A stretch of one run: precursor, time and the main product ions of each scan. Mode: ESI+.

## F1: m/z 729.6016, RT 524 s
{"peaks": [[378.291,10],[377.282,24],[376.279,100]]}

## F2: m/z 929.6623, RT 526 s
{"peaks": [[697.404,9],[553.258,13],[505.222,9],[493.343,10],[490.368,9],[489.299,8],[488.301,19],[487.352,11],[487.299,100],[483.586,9],[482.293,8],[470.303,10],[467.312,8],[466.318,14],[465.317,27],[453.288,13],[445.231,8],[431.261,14],[391.272,9],[384.291,9],[378.279,8],[369.213,8],[299.218,8],[297.121,9],[233.115,8],[218.048,8],[173.017,36],[172.007,8]]}

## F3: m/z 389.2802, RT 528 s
{"peaks": [[387.283,42],[380.734,31],[374.302,41],[373.306,100],[370.435,26],[368.407,28],[365.913,31],[364.183,26],[355.300,36],[293.280,54],[287.130,28],[256.261,26],[252.043,28],[251.211,25],[251.041,31],[229.158,27],[193.029,29],[177.089,28],[175.104,29],[173.094,54],[163.071,24],[137.130,25],[133.100,44],[111.115,27],[110.077,29],[107.086,25],[99.040,28],[95.086,29]]}

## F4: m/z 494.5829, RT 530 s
{"peaks": [[492.384,61],[464.283,70],[453.314,56],[441.267,63],[414.217,67],[356.193,63],[355.168,95],[349.270,72],[302.272,82],[297.231,68],[270.308,61],[264.033,65],[253.069,81],[251.087,68],[233.107,74],[228.144,88],[147.904,100],[145.102,72],[141.121,63],[139.034,65]]}

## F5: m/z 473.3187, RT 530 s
{"peaks": [[471.328,100],[471.099,12],[453.285,18],[445.268,19],[437.299,13],[435.285,22],[433.118,18],[426.344,18],[419.235,18],[414.314,16],[376.279,15],[331.118,19],[328.234,17],[327.193,18],[302.186,19],[291.263,17],[261.194,19],[210.116,25],[158.962,21],[156.106,19],[136.986,19],[100.992,18]]}

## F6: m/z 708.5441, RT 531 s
{"peaks": [[706.468,8],[631.182,6],[507.362,6],[467.531,9],[460.368,6],[432.733,7],[417.118,7],[379.300,6],[378.290,10],[377.283,19],[376.280,100],[373.289,5],[372.183,6],[365.243,6],[362.225,8],[357.232,6],[356.224,17],[355.226,41],[347.256,6],[320.132,6],[302.944,8],[293.243,6],[226.949,10],[215.175,6],[207.132,6],[203.030,6],[201.081,5],[177.894,6]]}

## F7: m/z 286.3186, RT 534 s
{"peaks": [[284.335,15],[284.294,100],[274.190,16],[268.304,30],[266.182,13],[263.148,16],[254.134,18],[244.231,14],[243.883,15],[243.232,24],[242.156,16],[242.096,18],[228.989,16],[209.119,14],[200.114,13],[181.150,13],[181.099,18],[159.110,14],[95.046,13]]}

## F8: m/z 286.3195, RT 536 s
{"peaks": [[284.295,100],[284.182,25],[274.164,32],[268.299,34],[267.225,22],[262.241,27],[262.160,25],[261.236,20],[254.140,47],[252.170,20],[243.227,58],[221.012,23],[220.929,20],[217.118,21],[211.069,25],[204.995,22],[199.113,23],[197.012,21],[161.095,29],[151.143,28],[147.113,24],[137.823,22],[130.120,22],[126.032,34],[123.025,24],[113.013,30],[107.963,22],[103.073,21]]}

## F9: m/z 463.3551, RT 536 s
{"peaks": [[461.324,41],[461.293,57],[460.270,39],[446.330,83],[433.284,44],[431.315,42],[427.322,52],[390.355,48],[390.217,52],[362.230,39],[361.279,47],[289.235,39],[271.075,41],[265.170,45],[242.278,40],[237.075,100],[221.015,44],[214.247,39],[206.088,38],[194.048,47],[191.139,41],[183.119,41],[180.073,100],[179.067,83],[164.076,43],[162.063,43],[151.035,43],[113.064,39]]}

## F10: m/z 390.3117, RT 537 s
{"peaks": [[388.279,44],[388.249,30],[386.436,32],[381.347,33],[375.297,25],[374.317,32],[373.311,100],[371.243,39],[352.323,36],[332.677,46],[327.308,38],[302.193,35],[295.193,32],[294.277,32],[263.157,46],[258.144,35],[252.964,34],[223.154,39],[219.099,39],[208.239,47],[206.145,46],[180.066,33],[151.089,36],[149.095,35],[149.023,36]]}

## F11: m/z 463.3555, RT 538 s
{"peaks": [[461.286,79],[446.331,58],[445.331,65],[431.356,62],[431.316,96],[428.351,53],[427.310,90],[403.300,56],[399.348,51],[387.286,50],[352.297,54],[351.211,54],[304.293,50],[290.092,56],[259.085,56],[256.114,79],[246.126,53],[237.072,90],[191.068,53],[179.068,85],[164.087,64],[163.150,61],[151.070,62],[151.034,100],[148.117,51],[143.083,51],[135.114,51],[130.975,54]]}

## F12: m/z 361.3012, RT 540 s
{"peaks": [[359.289,44],[359.250,36],[355.128,30],[333.228,31],[320.282,38],[313.255,32],[266.253,36],[265.252,45],[265.192,32],[251.174,100],[250.172,69],[249.162,55],[247.170,31],[235.147,50],[226.951,50],[223.141,29],[222.143,39],[210.131,31],[195.117,69],[189.164,31],[189.062,31],[185.090,31],[183.120,29],[181.153,38],[161.130,29],[158.963,29],[157.098,55],[109.099,33]]}

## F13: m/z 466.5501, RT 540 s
{"peaks": [[464.333,70],[463.448,55],[463.334,92],[449.399,83],[431.902,66],[431.313,100],[408.196,54],[405.334,53],[401.316,54],[390.286,68],[372.280,54],[360.292,54],[359.287,75],[353.262,54],[352.294,54],[327.298,61],[275.266,58],[241.041,61],[239.146,61],[237.228,58],[237.082,53],[233.183,57],[229.285,59],[221.131,64],[215.163,53],[179.065,55],[151.042,64],[132.087,61]]}

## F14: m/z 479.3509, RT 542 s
{"peaks": [[477.318,33],[476.317,17],[453.294,14],[445.329,26],[436.288,37],[435.289,59],[376.292,21],[375.294,14],[357.274,13],[331.274,13],[318.304,13],[317.279,18],[312.219,15],[289.296,15],[289.260,16],[240.260,14],[193.090,16],[179.066,100],[178.055,20],[167.148,14],[165.024,13],[161.095,15],[152.034,13],[139.055,13],[139.035,20],[121.101,13],[119.045,12],[93.056,13]]}

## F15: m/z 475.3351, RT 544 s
{"peaks": [[473.377,13],[473.280,23],[445.322,16],[436.288,32],[435.288,38],[433.939,14],[427.323,14],[395.286,15],[387.322,13],[375.282,30],[361.275,12],[338.167,13],[331.303,12],[325.133,12],[309.173,12],[287.235,19],[275.272,14],[263.231,12],[215.005,15],[208.075,15],[207.069,14],[182.091,12],[181.062,12],[179.065,100],[179.040,14],[162.062,13],[150.098,17],[135.075,21]]}

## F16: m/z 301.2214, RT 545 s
{"peaks": [[299.307,11],[276.260,12],[276.168,10],[260.250,9],[259.254,15],[258.313,13],[258.248,100],[257.244,32],[240.240,23],[222.785,14],[221.216,11],[202.183,9],[174.078,9],[153.127,13],[122.121,9],[121.096,11],[96.089,11],[95.085,9]]}

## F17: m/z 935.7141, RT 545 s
{"peaks": [[481.335,6],[480.337,34],[479.334,100],[445.325,6],[375.284,6],[289.249,5],[179.066,12],[164.078,7],[151.035,7]]}

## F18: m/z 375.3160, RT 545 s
{"peaks": [[373.273,95],[361.282,85],[359.274,31],[341.087,31],[331.217,31],[313.206,52],[295.186,38],[249.162,37],[225.046,39],[221.135,40],[212.147,32],[207.112,61],[204.124,30],[197.128,32],[196.125,34],[192.173,33],[186.061,31],[185.136,35],[182.164,33],[169.094,32],[167.112,30],[157.101,100],[156.136,34],[155.082,30],[151.109,28],[133.093,31],[123.114,32],[119.094,41]]}

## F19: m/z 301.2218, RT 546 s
{"peaks": [[299.315,11],[299.191,6],[276.261,21],[275.251,10],[260.260,6],[259.254,19],[258.249,100],[257.246,54],[242.251,9],[241.241,17],[240.239,21],[239.235,12],[219.751,6],[217.209,7],[214.974,9],[212.936,7],[201.997,7],[196.859,7],[188.166,6],[181.156,6],[174.152,6],[138.136,6],[117.089,6],[113.058,7],[110.106,6],[103.073,10],[101.082,7],[72.977,6]]}

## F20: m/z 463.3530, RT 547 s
{"peaks": [[461.302,86],[460.376,31],[447.280,27],[445.326,83],[440.343,34],[440.311,27],[439.313,38],[424.300,33],[422.315,28],[421.305,100],[420.296,39],[419.295,65],[417.327,28],[387.318,33],[380.350,30],[360.221,31],[359.217,27],[319.218,31],[279.270,28],[245.967,28],[237.079,35],[222.141,27],[221.079,47],[212.118,30],[205.189,26],[179.068,27],[151.037,48],[137.056,26]]}

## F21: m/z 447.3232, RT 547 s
{"peaks": [[445.336,86],[433.998,40],[430.299,79],[429.300,67],[428.851,39],[424.136,36],[413.336,37],[409.264,46],[381.313,37],[342.247,38],[330.221,34],[328.271,37],[313.206,64],[303.232,100],[302.259,39],[294.903,34],[294.728,35],[290.995,36],[278.173,36],[276.724,34],[276.221,43],[258.247,35],[256.271,38],[219.067,55],[203.068,36],[178.061,39],[165.091,39],[163.109,34]]}

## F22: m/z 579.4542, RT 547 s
{"peaks": [[577.348,6],[576.374,16],[562.362,6],[560.301,4],[548.356,4],[541.308,5],[539.341,5],[500.348,6],[496.333,6],[438.212,4],[436.298,5],[377.247,4],[353.218,4],[352.242,4],[347.336,4],[324.184,5],[303.115,5],[302.215,15],[301.210,100],[299.191,4],[275.137,4],[269.135,5],[249.111,5],[222.032,5],[201.163,5],[196.058,5],[175.107,5],[169.104,5]]}

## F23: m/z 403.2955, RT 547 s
{"peaks": [[401.330,100],[401.301,46],[400.329,55],[387.322,61],[383.345,39],[369.758,42],[369.321,58],[345.939,45],[303.274,39],[302.218,40],[285.726,44],[257.024,45],[252.237,39],[249.074,40],[221.146,43],[215.029,47],[207.138,45],[201.115,44],[195.119,81],[191.103,47],[173.099,77],[171.147,42],[167.104,39],[163.109,41],[145.097,49],[144.982,39],[111.134,45],[91.056,58]]}

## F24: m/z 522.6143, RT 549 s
{"peaks": [[520.379,59],[519.359,45],[499.095,37],[489.875,38],[488.981,34],[482.360,39],[480.310,34],[475.289,35],[450.247,72],[436.226,55],[435.216,48],[407.220,55],[363.174,36],[323.249,44],[301.274,35],[301.219,49],[295.146,34],[282.278,37],[275.256,34],[274.146,57],[273.147,100],[269.122,34],[240.158,42],[225.139,37],[215.023,34],[203.036,34],[168.933,42],[147.114,34]]}

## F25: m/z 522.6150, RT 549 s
{"peaks": [[520.575,74],[520.342,84],[502.337,100],[483.267,93],[481.457,57],[480.361,54],[479.350,73],[461.406,52],[450.238,50],[422.186,54],[417.252,52],[397.247,50],[391.252,52],[352.249,51],[349.300,63],[348.033,52],[319.221,54],[310.308,51],[302.214,54],[273.144,65],[270.314,88],[234.171,51],[229.124,63],[177.162,61],[171.079,57],[139.076,62],[123.115,54],[95.086,67]]}

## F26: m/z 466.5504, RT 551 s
{"peaks": [[464.336,54],[464.283,61],[463.384,20],[463.338,48],[463.279,100],[450.771,16],[421.329,22],[407.243,18],[370.258,20],[368.231,17],[366.337,16],[293.172,16],[253.189,21],[239.147,16],[237.218,16],[236.098,17],[229.029,16],[221.073,39],[214.256,34],[207.163,16],[203.029,19],[184.017,16],[179.178,18],[167.081,16],[152.040,16],[151.037,33],[147.077,16],[135.052,26]]}

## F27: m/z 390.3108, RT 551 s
{"peaks": [[387.878,55],[371.328,58],[353.323,90],[347.309,63],[346.286,57],[343.189,58],[329.316,100],[319.310,57],[290.062,60],[277.158,64],[269.187,55],[252.199,70],[248.245,52],[233.219,58],[231.208,54],[231.145,57],[221.154,67],[209.125,64],[185.128,61],[173.001,54],[157.099,55],[149.023,69],[147.074,60],[145.095,67],[135.080,67],[133.104,67],[119.087,63],[91.059,75]]}

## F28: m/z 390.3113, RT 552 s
{"peaks": [[387.319,54],[387.310,88],[375.317,39],[373.309,69],[373.272,55],[371.288,44],[357.307,42],[352.287,58],[351.284,100],[350.786,44],[337.246,45],[324.144,35],[313.161,36],[310.169,36],[307.269,36],[306.785,43],[294.250,37],[278.226,37],[253.255,59],[221.154,37],[179.072,40],[165.088,54],[154.970,37],[119.083,52],[93.068,43],[86.917,45],[63.941,47],[55.952,36]]}

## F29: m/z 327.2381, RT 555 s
{"peaks": [[325.327,41],[325.212,37],[325.169,48],[324.323,40],[296.213,38],[294.284,39],[289.156,45],[282.047,45],[266.252,100],[265.244,41],[249.117,56],[248.243,55],[247.238,36],[228.075,52],[213.014,39],[201.134,52],[169.062,52],[157.085,41]]}

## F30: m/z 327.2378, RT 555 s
{"peaks": [[325.238,22],[325.166,25],[322.176,41],[303.270,27],[293.277,24],[286.305,31],[284.265,43],[279.226,26],[274.134,29],[268.146,23],[266.272,38],[266.249,100],[248.138,28],[247.243,32],[225.252,24],[224.243,27],[224.211,24],[199.175,24],[195.175,31],[191.182,27],[181.152,22],[169.104,23],[163.145,22],[153.124,22],[149.129,25],[120.969,25],[105.071,35],[100.080,26]]}

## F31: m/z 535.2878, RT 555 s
{"peaks": [[533.389,58],[533.248,35],[515.237,25],[508.276,62],[507.271,75],[506.220,25],[493.348,26],[478.231,24],[463.297,42],[463.242,30],[462.237,28],[461.229,32],[455.313,25],[448.212,32],[447.220,83],[436.253,31],[435.350,26],[435.246,100],[434.246,73],[405.199,25],[318.787,29],[314.011,33],[283.262,35],[278.106,24],[265.249,26],[257.240,25],[240.263,25],[177.085,24]]}

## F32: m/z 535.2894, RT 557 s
{"peaks": [[533.377,47],[533.321,33],[533.260,60],[532.340,26],[515.248,24],[508.278,45],[507.275,95],[506.228,28],[503.836,24],[502.314,25],[448.216,30],[447.216,100],[437.304,34],[436.253,60],[435.254,68],[434.246,79],[434.026,28],[433.808,25],[433.244,31],[433.201,36],[419.216,36],[405.203,22],[304.220,22],[290.150,23],[284.293,34],[265.255,61],[199.012,22],[141.017,22]]}

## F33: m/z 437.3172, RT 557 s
{"peaks": [[434.327,47],[405.327,33],[401.049,23],[397.212,25],[394.183,25],[368.291,24],[350.205,24],[347.342,31],[343.285,24],[341.245,27],[339.288,27],[328.224,36],[327.226,100],[320.172,27],[311.277,25],[297.234,25],[285.188,24],[279.263,23],[215.181,25],[203.016,24],[195.042,24],[193.079,31],[180.096,32],[173.092,33],[157.104,27],[135.114,27],[128.933,30],[107.080,33]]}

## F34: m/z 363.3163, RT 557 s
{"peaks": [[361.282,42],[343.226,21],[338.936,15],[333.310,15],[287.177,16],[254.191,15],[253.189,18],[252.182,24],[251.178,22],[237.160,21],[225.164,22],[211.150,17],[198.136,28],[195.125,17],[171.115,17],[160.118,41],[159.115,87],[158.961,28],[158.099,25],[157.099,100],[155.082,27],[149.128,30],[145.099,34],[133.100,29],[123.115,17],[121.106,17],[107.959,18],[107.084,22]]}

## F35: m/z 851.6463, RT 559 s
{"peaks": [[849.540,4],[847.532,4],[808.012,5],[716.258,4],[682.406,4],[480.330,4],[478.329,5],[456.324,4],[455.316,26],[441.316,4],[439.309,12],[438.304,26],[437.383,5],[437.301,100],[429.322,6],[408.292,5],[303.093,4],[301.212,4],[249.170,4],[225.168,4],[210.119,5],[204.175,4],[192.109,4],[187.148,4],[184.887,4],[179.061,4],[161.127,4],[99.028,4]]}

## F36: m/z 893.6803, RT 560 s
{"peaks": [[481.341,7],[480.336,24],[479.333,100],[478.359,5],[477.354,15],[237.071,8],[151.034,8]]}

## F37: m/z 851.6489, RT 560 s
{"peaks": [[713.496,8],[699.440,10],[659.377,9],[575.387,8],[551.338,8],[549.321,7],[538.122,7],[478.344,8],[455.318,19],[451.314,15],[441.317,10],[441.226,9],[439.312,15],[438.301,44],[437.383,10],[437.300,100],[436.284,8],[435.323,8],[434.337,8],[431.302,8],[406.332,8],[395.207,8],[393.306,8],[361.294,7],[295.244,9],[289.113,8],[267.264,9],[223.145,7]]}

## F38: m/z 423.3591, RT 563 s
{"peaks": [[421.319,90],[421.257,64],[393.345,66],[369.129,67],[367.302,92],[365.185,60],[361.327,59],[349.292,78],[341.289,78],[295.189,71],[283.238,60],[271.878,64],[267.205,63],[247.243,62],[235.184,79],[227.178,71],[203.177,88],[199.028,62],[193.123,62],[189.169,63],[175.142,100],[163.148,59],[161.129,70],[149.060,63],[137.830,84],[137.062,78],[135.121,79],[62.936,79]]}

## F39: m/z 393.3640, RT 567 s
{"peaks": [[391.330,6],[391.294,5],[391.246,6],[377.315,10],[376.305,23],[375.304,100],[373.289,5],[315.228,5],[278.196,5],[272.213,5],[252.178,5],[251.176,11],[250.166,12],[249.159,16],[235.150,6],[224.151,5],[223.146,7],[223.092,5],[220.120,5],[195.116,7],[175.110,5],[172.114,6],[169.100,5],[157.100,5],[149.025,5],[147.118,6],[135.116,5],[121.098,7]]}

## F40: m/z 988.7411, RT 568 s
{"peaks": [[986.673,13],[677.340,6],[626.410,6],[590.383,7],[520.351,6],[519.348,28],[518.344,92],[518.188,6],[516.334,15],[515.327,40],[513.396,7],[494.351,45],[493.346,100],[475.336,6],[460.333,9],[277.082,6],[276.083,14],[269.069,6],[253.053,8],[221.066,8],[202.050,7],[201.048,8],[179.071,6],[173.019,9],[161.975,6],[151.034,7],[148.037,6],[147.002,7]]}

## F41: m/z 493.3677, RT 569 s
{"peaks": [[491.338,8],[475.334,8],[471.231,5],[468.312,6],[467.311,6],[460.345,8],[459.341,18],[451.309,9],[450.301,18],[449.299,21],[441.336,9],[423.343,5],[417.326,5],[390.304,5],[389.298,11],[303.261,10],[242.279,6],[213.073,8],[196.068,16],[191.068,6],[180.068,12],[179.066,100],[178.058,5],[164.078,26],[158.001,8],[152.039,7],[151.035,66],[139.039,8]]}

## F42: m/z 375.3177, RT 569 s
{"peaks": [[326.168,32],[316.219,24],[261.162,23],[251.174,76],[250.169,100],[237.159,36],[235.145,62],[234.137,41],[223.145,23],[222.139,29],[221.128,36],[219.114,24],[210.136,25],[207.111,37],[206.110,27],[205.086,24],[195.115,30],[193.095,33],[189.155,28],[189.087,24],[181.102,23],[169.106,44],[157.099,60],[153.068,25],[147.120,30],[145.097,24],[83.051,27],[45.941,29]]}

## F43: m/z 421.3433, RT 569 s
{"peaks": [[419.342,60],[407.359,25],[407.291,23],[403.313,62],[402.344,23],[402.289,22],[401.341,42],[398.724,23],[385.205,28],[363.312,22],[338.193,21],[319.221,53],[303.302,24],[292.192,23],[291.191,100],[281.145,22],[249.227,21],[236.131,21],[149.133,20],[149.087,41],[145.102,20],[138.066,21],[135.076,34],[133.068,23],[121.096,21],[115.032,21],[109.062,21],[97.098,26]]}

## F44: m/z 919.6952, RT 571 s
{"peaks": [[914.858,6],[678.396,6],[664.453,6],[663.445,11],[534.351,6],[495.576,7],[495.350,10],[495.263,13],[494.566,11],[494.350,33],[493.347,100],[492.317,6],[477.351,6],[460.346,6],[459.349,6],[403.359,6],[371.289,7],[345.194,6],[332.097,6],[238.984,5],[237.071,6],[222.126,6],[191.064,10],[179.090,7],[173.050,6],[151.034,14],[137.055,5],[93.064,7]]}

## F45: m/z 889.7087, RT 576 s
{"peaks": [[563.323,8],[514.375,10],[497.196,8],[496.380,8],[495.344,8],[494.556,14],[494.350,22],[493.348,100],[491.311,9],[489.354,7],[467.522,7],[466.530,14],[453.331,7],[419.315,21],[414.383,7],[366.091,7],[356.212,9],[297.152,9],[237.070,38],[218.122,8],[195.064,7],[193.078,9],[189.067,8],[179.065,12],[161.018,10],[151.037,25],[108.091,9],[97.025,9]]}

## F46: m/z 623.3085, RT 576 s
{"peaks": [[621.496,22],[621.459,22],[621.385,25],[620.882,16],[620.421,36],[620.390,19],[552.256,21],[551.260,38],[550.254,100],[526.357,16],[523.334,19],[478.226,17],[477.236,16],[463.314,17],[462.203,22],[407.225,25],[404.143,18],[373.201,16],[321.190,16],[315.227,18],[311.290,25],[258.147,16],[257.262,17],[195.114,17],[192.106,16],[169.018,19],[133.097,17],[78.109,18]]}

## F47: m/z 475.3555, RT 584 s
{"peaks": [[473.809,33],[473.351,40],[473.096,29],[458.326,37],[457.333,59],[455.319,29],[437.301,92],[436.359,29],[434.320,37],[415.205,29],[400.319,29],[372.293,50],[371.284,36],[363.320,33],[361.165,27],[331.252,33],[238.996,35],[237.066,36],[219.061,31],[210.070,27],[207.066,39],[179.074,29],[166.048,100],[150.066,29],[123.075,29],[119.046,30],[112.120,39],[84.975,31]]}

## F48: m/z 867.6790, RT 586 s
{"peaks": [[479.296,4],[470.339,3],[469.327,9],[457.328,13],[456.296,5],[455.290,10],[453.322,8],[452.321,29],[451.316,64],[450.362,4],[449.340,4],[448.346,14],[447.344,27],[442.330,4],[442.304,4],[441.328,8],[440.317,27],[439.317,100],[437.340,4],[436.341,10],[435.341,23],[430.337,4],[389.326,4],[365.318,4],[359.255,4],[319.222,8],[267.244,3],[207.104,4]]}

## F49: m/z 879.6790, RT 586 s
{"peaks": [[665.956,5],[470.334,8],[469.323,13],[467.533,12],[467.293,14],[466.531,14],[463.331,5],[459.337,3],[458.342,3],[457.319,6],[455.290,18],[453.336,10],[452.318,19],[451.315,100],[449.347,8],[448.345,13],[447.345,8],[429.332,10],[397.352,3],[378.314,4],[375.299,4],[369.103,3],[359.258,3],[341.208,5],[329.243,3],[319.214,9],[226.949,5],[207.106,3]]}

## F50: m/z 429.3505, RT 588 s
{"peaks": [[427.321,16],[413.332,20],[412.331,34],[411.326,100],[396.330,16],[394.317,31],[393.312,43],[377.323,31],[341.244,15],[287.198,29],[249.161,16],[245.223,16],[233.225,16],[231.139,14],[226.950,26],[215.138,15],[191.105,46],[187.143,24],[186.134,15],[183.110,19],[175.107,23],[164.151,15],[163.147,22],[158.962,15],[149.133,24],[145.101,20],[135.110,15],[121.098,14]]}

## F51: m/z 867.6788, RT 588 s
{"peaks": [[494.556,7],[470.338,6],[469.335,15],[457.331,28],[456.308,9],[455.289,8],[454.325,6],[453.319,15],[452.320,28],[451.319,88],[450.358,7],[448.347,15],[447.346,29],[441.319,6],[440.319,29],[439.318,100],[437.350,8],[436.345,9],[435.333,18],[434.346,6],[429.332,10],[398.129,6],[366.315,8],[360.250,7],[359.252,14],[319.222,10],[290.018,6],[207.095,10]]}

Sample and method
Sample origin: Cyanobacteria
Instrument: maXis
Preparation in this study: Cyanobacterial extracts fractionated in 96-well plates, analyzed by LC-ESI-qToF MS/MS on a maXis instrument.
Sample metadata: method: LC-ESI-qToF MS/MS, maXis
Title: Cyanobacteria
